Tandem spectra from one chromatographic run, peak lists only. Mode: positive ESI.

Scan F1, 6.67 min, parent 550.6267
high (30-100%): 550.624
mid (10-30%): 201.030 / 267.181 / 279.049 / 296.232 / 303.125 / 327.322 / 330.219 / 359.033 / 376.024 / 390.236 / 492.028 / 526.082
low (0-10%): 257.246 / 268.868 / 275.213 / 285.283 / 342.057 / 395.183 / 428.908 / 517.148 / 547.342

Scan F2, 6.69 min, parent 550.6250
high (30-100%): 550.626
mid (10-30%): 225.084 / 229.215 / 279.067 / 355.064 / 359.030 / 373.151 / 375.802 / 383.076 / 428.980 / 432.963 / 469.340 / 489.060 / 490.310 / 495.205 / 498.996 / 507.324 / 531.506
low (0-10%): 285.009 / 289.041 / 319.153 / 398.077

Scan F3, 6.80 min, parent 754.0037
high (30-100%): 711.959
mid (10-30%): 712.959 / 713.963
low (0-10%): 184.175 / 200.103 / 216.077 / 282.282 / 306.227 / 326.059 / 330.187 / 400.132 / 413.256 / 420.162 / 441.196 / 462.239 / 541.304 / 548.419 / 569.748 / 601.971 / 657.168 / 703.303 / 714.962

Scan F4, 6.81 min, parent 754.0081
high (30-100%): 711.959
mid (10-30%): 579.943 / 712.966 / 713.954
low (0-10%): 199.150 / 260.897 / 273.015 / 286.227 / 312.966 / 319.055 / 340.840 / 417.077 / 439.338 / 469.921 / 486.006 / 535.480 / 550.983 / 580.935 / 597.271 / 629.414 / 708.013 / 714.942

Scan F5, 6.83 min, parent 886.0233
high (30-100%): 843.974
mid (10-30%): 218.982 / 284.181 / 302.143 / 371.137 / 373.112 / 432.042 / 434.108 / 593.091 / 598.145 / 615.089 / 667.039 / 681.415 / 725.235 / 761.041 / 826.431 / 884.247
low (0-10%): 565.507 / 597.119 / 614.733 / 841.008 / 842.525

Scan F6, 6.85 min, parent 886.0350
high (30-100%): 843.980
mid (10-30%): 331.216 / 346.975 / 392.750 / 479.113 / 501.089 / 515.295 / 558.555 / 585.066 / 601.128 / 613.188 / 629.850 / 667.053 / 691.029 / 694.276 / 705.063 / 780.109 / 843.004 / 843.672 / 844.074
low (0-10%): 295.179 / 773.093

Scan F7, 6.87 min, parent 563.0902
high (30-100%): 563.089
mid (10-30%): 301.068 / 342.019 / 343.016 / 344.008 / 361.022 / 362.030
low (0-10%): 226.039 / 249.096 / 266.087 / 298.148 / 299.074 / 302.133 / 303.009 / 351.194 / 355.178 / 369.277 / 416.037 / 438.039 / 479.039 / 539.231 / 545.107

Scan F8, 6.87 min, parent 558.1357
high (30-100%): 223.068 / 341.016 / 355.073 / 356.071 / 357.060 / 359.028 / 360.023
mid (10-30%): 229.002 / 281.055 / 282.059 / 285.025 / 299.059 / 303.020 / 311.041 / 343.001 / 344.979 / 358.036 / 361.030 / 362.023 / 387.272 / 415.037 / 508.943

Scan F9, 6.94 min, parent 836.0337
high (30-100%): 808.008 / 809.006 / 836.027
mid (10-30%): 185.077 / 200.078 / 399.980 / 414.184 / 539.296 / 578.038 / 585.983 / 602.713 / 715.183
low (0-10%): 370.283 / 475.042 / 492.323 / 535.156 / 539.968 / 567.221 / 617.335 / 619.195 / 752.759 / 800.716

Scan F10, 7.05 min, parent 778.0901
high (30-100%): 693.997
mid (10-30%): 201.124 / 227.124 / 299.057 / 305.296 / 350.284 / 373.156 / 386.971 / 405.263 / 429.069 / 451.232 / 478.277 / 523.488 / 548.003 / 561.975 / 577.498 / 581.244 / 623.610 / 681.354 / 697.219 / 738.973 / 753.714

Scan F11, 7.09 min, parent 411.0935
high (30-100%): 226.056 / 227.039 / 228.039 / 283.051 / 301.060 / 411.099
mid (10-30%): 208.038 / 209.031 / 211.007 / 225.041 / 225.061 / 229.015 / 229.040 / 230.034 / 282.062 / 284.049 / 285.045 / 287.013 / 299.064 / 300.059 / 302.062 / 303.053

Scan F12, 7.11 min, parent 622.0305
high (30-100%): 540.010 / 622.035
mid (10-30%): 229.075 / 245.993 / 288.085 / 302.152 / 330.974 / 431.226 / 463.129 / 480.326 / 489.260 / 525.404 / 559.065
low (0-10%): 303.135 / 314.832 / 359.925 / 403.255 / 477.989 / 498.772 / 582.178 / 619.326 / 619.385

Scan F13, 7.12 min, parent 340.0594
high (30-100%): 340.058
mid (10-30%): 225.039
low (0-10%): 170.974 / 213.095 / 234.010 / 247.089 / 247.113 / 256.263 / 288.011 / 299.161 / 307.189 / 332.225

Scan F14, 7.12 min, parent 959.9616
high (30-100%): 957.997
mid (10-30%): 210.117 / 221.044 / 261.173 / 278.905 / 310.761 / 328.110 / 466.260 / 507.520 / 549.349 / 555.797 / 575.546 / 615.198 / 631.418 / 632.290 / 704.076 / 733.222 / 754.336 / 809.038 / 811.074 / 916.950 / 957.904

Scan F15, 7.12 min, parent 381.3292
high (30-100%): 381.326
mid (10-30%): 224.039 / 226.059 / 239.143 / 266.992 / 271.084 / 363.320 / 376.988 / 379.303
low (0-10%): 205.159 / 229.122 / 250.048 / 293.148 / 309.232 / 334.738 / 339.213 / 350.276 / 366.298

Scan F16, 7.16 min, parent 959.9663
high (30-100%): 957.986
mid (10-30%): 231.977 / 236.064 / 297.892 / 308.214 / 313.201 / 331.205 / 359.076 / 422.110 / 461.203 / 556.689 / 612.788 / 635.882 / 660.498 / 799.248 / 801.173 / 825.970 / 867.059 / 901.517 / 937.178 / 938.859 / 955.955

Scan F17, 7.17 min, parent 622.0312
high (30-100%): 622.027
mid (10-30%): 217.118 / 237.106 / 282.955 / 290.121 / 327.285 / 336.686 / 337.226 / 383.182 / 479.775 / 506.172 / 543.160 / 583.386
low (0-10%): 327.001 / 371.244 / 403.346 / 449.185 / 469.032 / 537.879 / 540.011 / 541.992 / 565.294

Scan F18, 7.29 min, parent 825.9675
high (30-100%): 825.969
mid (10-30%): 783.912
low (0-10%): 236.055 / 303.132 / 310.849 / 345.149 / 349.277 / 406.276 / 425.023 / 464.014 / 483.268 / 496.191 / 525.363 / 576.501 / 610.237 / 628.814 / 643.576 / 655.652 / 715.063 / 732.325 / 736.134 / 753.972

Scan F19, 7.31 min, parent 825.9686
high (30-100%): 825.965
low (0-10%): 226.106 / 234.977 / 266.884 / 325.121 / 378.199 / 423.136 / 431.439 / 445.725 / 479.216 / 483.281 / 527.762 / 548.247 / 551.500 / 555.618 / 628.071 / 667.381 / 669.653 / 783.918 / 785.912 / 787.960 / 822.016

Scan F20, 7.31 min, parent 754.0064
high (30-100%): 711.956
mid (10-30%): 712.949 / 713.958
low (0-10%): 275.126 / 293.215 / 367.271 / 375.112 / 416.087 / 441.229 / 443.220 / 464.244 / 467.926 / 483.354 / 487.007 / 526.103 / 637.021 / 664.694 / 673.899 / 675.968 / 712.062 / 714.977 / 715.514

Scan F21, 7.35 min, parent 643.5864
high (30-100%): 391.309 / 392.316
mid (10-30%): 196.899 / 221.994 / 283.263 / 313.193 / 321.234 / 337.868 / 389.293 / 407.295 / 408.299 / 458.470 / 641.625
low (0-10%): 234.995 / 253.115 / 261.185 / 312.023 / 322.025 / 393.299 / 503.372 / 531.374 / 617.583

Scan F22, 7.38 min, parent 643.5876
high (30-100%): 391.303 / 392.312 / 407.303
mid (10-30%): 224.120 / 256.980 / 285.168 / 298.134 / 301.931 / 303.187 / 315.189 / 319.179 / 337.013 / 371.195 / 372.110 / 381.223 / 393.322 / 414.924 / 445.218 / 473.324 / 553.107 / 599.765 / 643.585

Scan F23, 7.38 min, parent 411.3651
high (30-100%): 176.039 / 201.159 / 241.198 / 244.984 / 268.056 / 281.154 / 297.224 / 375.276 / 385.155 / 394.173 / 411.364
mid (10-30%): 240.183 / 257.223 / 297.277 / 323.143 / 339.307 / 341.232 / 348.233 / 369.252 / 381.180 / 396.362 / 407.306

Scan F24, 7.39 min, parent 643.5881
high (30-100%): 391.305 / 392.304
mid (10-30%): 209.117 / 239.090 / 307.263 / 335.064 / 335.253 / 348.933 / 363.202 / 369.243 / 370.830 / 373.293 / 389.308 / 392.340 / 409.306 / 473.310 / 501.195 / 640.122 / 641.550
low (0-10%): 303.179 / 312.295 / 331.215

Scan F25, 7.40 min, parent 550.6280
high (30-100%): 550.622
mid (10-30%): 184.976 / 209.049 / 232.990 / 247.237 / 255.219 / 284.007 / 301.057 / 343.260 / 389.234 / 400.990 / 404.112 / 547.379
low (0-10%): 244.090 / 267.207 / 315.218 / 317.166 / 332.221 / 389.267 / 509.247 / 511.354 / 516.392

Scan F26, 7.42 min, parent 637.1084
high (30-100%): 637.110
mid (10-30%): 224.062 / 361.034
low (0-10%): 223.063 / 225.043 / 286.017 / 287.003 / 288.003 / 304.018 / 306.261 / 329.193 / 330.238 / 339.194 / 344.010 / 348.957 / 355.070 / 357.052 / 362.978 / 372.189 / 418.047 / 619.102 / 622.088

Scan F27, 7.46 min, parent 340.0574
high (30-100%): 340.058
mid (10-30%): 196.914 / 225.040 / 278.251
low (0-10%): 203.056 / 217.161 / 220.010 / 223.148 / 225.220 / 232.094 / 237.256 / 244.929 / 265.146 / 267.027 / 285.122 / 301.191 / 304.263 / 321.257 / 323.196 / 325.210 / 331.220 / 337.316

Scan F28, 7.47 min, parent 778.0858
high (30-100%): 693.989 / 694.987
mid (10-30%): 267.007 / 297.100 / 309.174 / 318.163 / 325.668 / 345.189 / 355.077 / 387.261 / 409.223 / 427.224 / 473.216 / 481.394 / 482.047 / 491.221 / 501.667 / 525.481 / 549.019 / 553.913 / 669.012 / 685.351

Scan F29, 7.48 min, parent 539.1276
high (30-100%): 225.042 / 299.064 / 300.061
mid (10-30%): 202.971 / 207.035 / 223.062 / 226.050 / 227.038 / 266.999 / 283.267 / 285.009 / 285.034 / 301.059 / 303.025 / 350.778 / 351.273 / 355.074 / 356.070 / 359.022 / 359.789 / 360.785 / 373.069

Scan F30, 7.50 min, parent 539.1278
high (30-100%): 299.063
mid (10-30%): 219.207 / 225.043 / 231.058 / 267.001 / 281.051 / 285.283 / 302.061 / 355.066 / 356.072
low (0-10%): 209.186 / 285.005 / 286.030 / 294.195 / 340.319 / 341.764 / 350.782 / 399.321 / 417.841 / 429.299 / 439.216 / 537.617

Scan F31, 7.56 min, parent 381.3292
high (30-100%): 381.332
mid (10-30%): 194.143 / 197.006 / 219.177 / 271.104 / 303.109 / 311.202 / 347.286 / 348.287 / 359.248 / 359.278 / 363.131 / 363.318 / 365.298 / 375.336
low (0-10%): 219.897 / 283.096 / 284.947 / 361.275 / 364.323 / 366.307

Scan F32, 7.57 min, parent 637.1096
high (30-100%): 637.107
mid (10-30%): 223.063 / 223.081 / 287.010 / 300.069 / 308.265 / 357.066 / 358.074 / 359.064 / 361.028 / 362.027
low (0-10%): 205.080 / 225.057 / 269.002 / 285.013 / 299.741 / 329.192 / 330.192 / 343.144 / 355.066 / 441.402 / 635.411

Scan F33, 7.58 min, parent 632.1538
high (30-100%): 285.011 / 355.071 / 359.031 / 360.023 / 415.036
mid (10-30%): 223.065 / 225.044 / 267.001 / 286.011 / 299.060 / 326.961 / 341.022 / 344.979 / 357.062 / 358.047 / 361.027 / 416.037 / 417.025 / 474.997
low (0-10%): 300.056 / 342.013 / 418.033

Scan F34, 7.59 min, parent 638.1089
high (30-100%): 638.114
mid (10-30%): 355.071 / 360.027 / 361.032 / 492.263
low (0-10%): 224.066 / 303.017 / 329.188 / 344.006 / 348.984 / 358.055 / 359.049 / 362.020 / 372.310 / 393.667 / 419.050 / 439.261 / 477.389 / 498.412 / 555.059 / 562.188 / 579.886

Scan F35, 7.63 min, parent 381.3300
high (30-100%): 381.330
mid (10-30%): 347.291 / 348.293 / 363.314 / 365.292
low (0-10%): 254.095 / 270.103 / 280.947 / 293.222 / 299.146 / 324.067 / 327.256 / 364.322

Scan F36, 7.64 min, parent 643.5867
high (30-100%): 391.304
mid (10-30%): 392.307 / 393.310 / 643.587
low (0-10%): 267.058 / 351.841 / 359.281 / 359.398 / 363.267 / 368.215 / 373.311 / 374.896 / 376.186 / 407.298 / 408.297 / 413.225 / 428.237 / 432.491 / 473.266 / 474.382 / 542.938 / 573.185

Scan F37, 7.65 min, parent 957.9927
high (30-100%): 957.993
mid (10-30%): 164.915 / 245.119 / 252.966 / 288.275 / 313.206 / 316.120 / 429.043 / 577.262 / 595.401 / 625.485 / 647.875 / 758.495 / 818.994 / 829.575 / 839.436
low (0-10%): 409.293 / 452.420 / 487.267 / 647.454 / 728.512 / 937.853

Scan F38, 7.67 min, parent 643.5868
high (30-100%): 391.308
mid (10-30%): 392.315 / 407.302 / 643.585
low (0-10%): 179.144 / 283.128 / 306.037 / 313.203 / 350.264 / 359.272 / 370.888 / 373.292 / 375.287 / 389.262 / 389.853 / 390.295 / 393.331 / 421.095 / 523.977 / 553.257 / 565.961 / 610.975

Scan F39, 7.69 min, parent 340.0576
high (30-100%): 340.058
mid (10-30%): 225.047
low (0-10%): 185.083 / 197.043 / 255.167 / 259.202 / 298.165 / 326.014

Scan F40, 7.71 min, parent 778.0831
high (30-100%): 693.992
mid (10-30%): 372.093 / 498.161 / 650.159 / 694.990 / 720.247
low (0-10%): 256.237 / 285.090 / 304.145 / 473.997 / 481.206 / 495.244 / 509.224 / 516.330 / 561.120 / 604.536 / 619.468 / 716.278 / 720.395 / 731.951 / 750.481 / 775.486

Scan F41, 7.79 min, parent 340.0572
high (30-100%): 340.058
mid (10-30%): 256.262
low (0-10%): 195.076 / 221.129 / 235.210 / 247.107 / 249.036 / 273.189 / 281.178 / 297.201 / 299.140 / 326.033

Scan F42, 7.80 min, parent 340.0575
high (30-100%): 340.059
low (0-10%): 171.158 / 177.175 / 180.099 / 187.071 / 197.042 / 201.124 / 205.190 / 247.078 / 248.224 / 267.126 / 270.134 / 273.842 / 275.023 / 277.249 / 280.235 / 281.224 / 291.302 / 310.214 / 312.059 / 317.204 / 338.343

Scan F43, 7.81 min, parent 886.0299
high (30-100%): 843.981
mid (10-30%): 183.066 / 325.287 / 339.225 / 400.329 / 417.972 / 455.308 / 473.002 / 548.353 / 551.436 / 561.237 / 565.407 / 617.196 / 631.128 / 691.954 / 719.008 / 765.004 / 765.167 / 817.772 / 844.986 / 863.801 / 864.804

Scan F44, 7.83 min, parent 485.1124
high (30-100%): 223.065 / 225.043 / 225.058 / 226.047 / 227.043 / 299.064 / 301.058 / 302.066 / 485.116
mid (10-30%): 209.027 / 212.203 / 224.063 / 228.044 / 266.997 / 282.052 / 283.052 / 287.012 / 300.060 / 303.053 / 358.073 / 361.050 / 379.214

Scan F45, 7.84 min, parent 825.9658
high (30-100%): 825.969
mid (10-30%): 399.146 / 822.035
low (0-10%): 251.005 / 265.082 / 344.971 / 387.871 / 405.276 / 443.205 / 497.378 / 512.391 / 534.140 / 537.490 / 543.182 / 544.513 / 548.276 / 551.510 / 575.538 / 631.525 / 696.966 / 783.879 / 823.011

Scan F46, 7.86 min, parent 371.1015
high (30-100%): 266.999 / 268.972 / 285.012 / 299.060 / 368.426
mid (10-30%): 165.978 / 191.183 / 197.058 / 212.140 / 213.039 / 215.177 / 238.953 / 247.109 / 250.969 / 269.020 / 283.055 / 287.002 / 305.121 / 324.325 / 329.188 / 336.146 / 368.385

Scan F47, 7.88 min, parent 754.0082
high (30-100%): 711.958
mid (10-30%): 712.960 / 713.958 / 714.943 / 714.969
low (0-10%): 322.175 / 342.140 / 344.808 / 350.279 / 369.878 / 395.177 / 421.200 / 477.989 / 480.239 / 485.108 / 502.146 / 542.230 / 581.930 / 582.956 / 629.857 / 640.327 / 675.981

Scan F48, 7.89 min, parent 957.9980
high (30-100%): 937.851 / 957.993
mid (10-30%): 191.134 / 199.081 / 261.126 / 295.190 / 313.052 / 353.304 / 361.125 / 470.719 / 551.460 / 554.003 / 617.451 / 625.509 / 648.144 / 656.330 / 683.109 / 688.365 / 938.867 / 939.866
low (0-10%): 695.300 / 780.994

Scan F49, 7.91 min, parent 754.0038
high (30-100%): 711.954
mid (10-30%): 579.927 / 713.951
low (0-10%): 183.067 / 260.957 / 355.256 / 391.317 / 402.155 / 413.279 / 423.237 / 424.166 / 427.906 / 467.234 / 530.139 / 548.398 / 555.835 / 563.498 / 564.539 / 630.201 / 641.152 / 712.965 / 713.900

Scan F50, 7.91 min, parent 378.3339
high (30-100%): 196.113 / 338.096 / 360.198 / 378.330
mid (10-30%): 252.145 / 266.135 / 292.060 / 341.239 / 347.294 / 363.317 / 365.259

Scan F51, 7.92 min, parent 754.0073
high (30-100%): 711.961 / 713.962
mid (10-30%): 191.975 / 254.905 / 712.970
low (0-10%): 221.007 / 234.941 / 283.012 / 284.058 / 369.255 / 432.240 / 438.690 / 457.905 / 479.240 / 497.029 / 498.377 / 579.945 / 580.054 / 581.979 / 584.720 / 676.000 / 751.476

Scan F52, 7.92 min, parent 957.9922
high (30-100%): 331.215 / 958.002
mid (10-30%): 178.999 / 198.864 / 279.238 / 293.199 / 313.199 / 319.230 / 333.039 / 369.156 / 399.002 / 493.142 / 517.001 / 555.019 / 627.345 / 697.564 / 708.431 / 736.430 / 801.646 / 937.859 / 938.838 / 939.868

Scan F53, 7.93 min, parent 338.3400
high (30-100%): 175.155 / 197.038 / 225.039 / 241.197 / 281.131 / 294.116 / 322.218

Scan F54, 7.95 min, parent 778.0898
high (30-100%): 693.991 / 694.988
mid (10-30%): 203.108 / 216.101 / 253.070 / 286.090 / 334.938 / 370.261 / 413.270 / 449.184 / 449.864 / 467.404 / 471.335 / 480.016 / 484.278 / 537.099 / 559.427 / 621.304 / 651.300 / 685.230 / 727.312 / 775.056

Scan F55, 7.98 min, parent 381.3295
high (30-100%): 381.330
mid (10-30%): 347.300 / 363.320 / 365.299
low (0-10%): 224.131 / 251.176 / 259.151 / 262.089 / 291.196 / 340.369 / 345.346 / 363.371 / 366.323 / 367.293 / 378.300 / 379.262

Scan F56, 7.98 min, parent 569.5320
high (30-100%): 569.529
mid (10-30%): 244.082 / 265.137 / 284.301 / 285.291 / 291.197 / 354.277 / 368.802 / 414.226 / 535.400 / 551.520
low (0-10%): 245.109 / 313.285 / 334.106 / 369.994 / 382.212 / 387.258 / 428.209 / 455.818 / 475.334 / 567.278 / 567.524

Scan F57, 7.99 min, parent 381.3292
high (30-100%): 363.320 / 381.330
low (0-10%): 173.094 / 180.193 / 209.050 / 232.079 / 234.284 / 243.124 / 246.937 / 297.139 / 320.132 / 320.274 / 341.233 / 345.267 / 347.289 / 348.283 / 361.300 / 364.322 / 365.298 / 366.304 / 367.314 / 379.209

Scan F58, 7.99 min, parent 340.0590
high (30-100%): 340.060
mid (10-30%): 258.266 / 324.212
low (0-10%): 194.807 / 197.043 / 198.040 / 216.087 / 237.050 / 265.199 / 285.177 / 285.258 / 291.134 / 293.242 / 319.244 / 323.223 / 326.017

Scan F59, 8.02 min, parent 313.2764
high (30-100%): 225.045 / 227.025 / 265.018 / 266.998 / 283.032 / 284.032 / 299.058 / 300.062
mid (10-30%): 184.149 / 227.055 / 248.987 / 250.986 / 265.236 / 266.018 / 267.995 / 268.999 / 281.048 / 285.029 / 301.063
low (0-10%): 230.085 / 240.096 / 249.995

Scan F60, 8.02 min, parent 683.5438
high (30-100%): 353.265
mid (10-30%): 354.269 / 359.785 / 368.284 / 597.951 / 599.947
low (0-10%): 224.137 / 261.040 / 341.771 / 350.782 / 359.298 / 368.319 / 368.999 / 384.349 / 387.341 / 389.261 / 475.342 / 500.205 / 569.537

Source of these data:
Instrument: maXis
Study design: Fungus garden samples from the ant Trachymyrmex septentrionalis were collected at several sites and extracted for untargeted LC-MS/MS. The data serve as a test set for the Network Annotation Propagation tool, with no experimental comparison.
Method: C18 reversed phase, ESI, maXis Q-TOF
Run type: blank
Project: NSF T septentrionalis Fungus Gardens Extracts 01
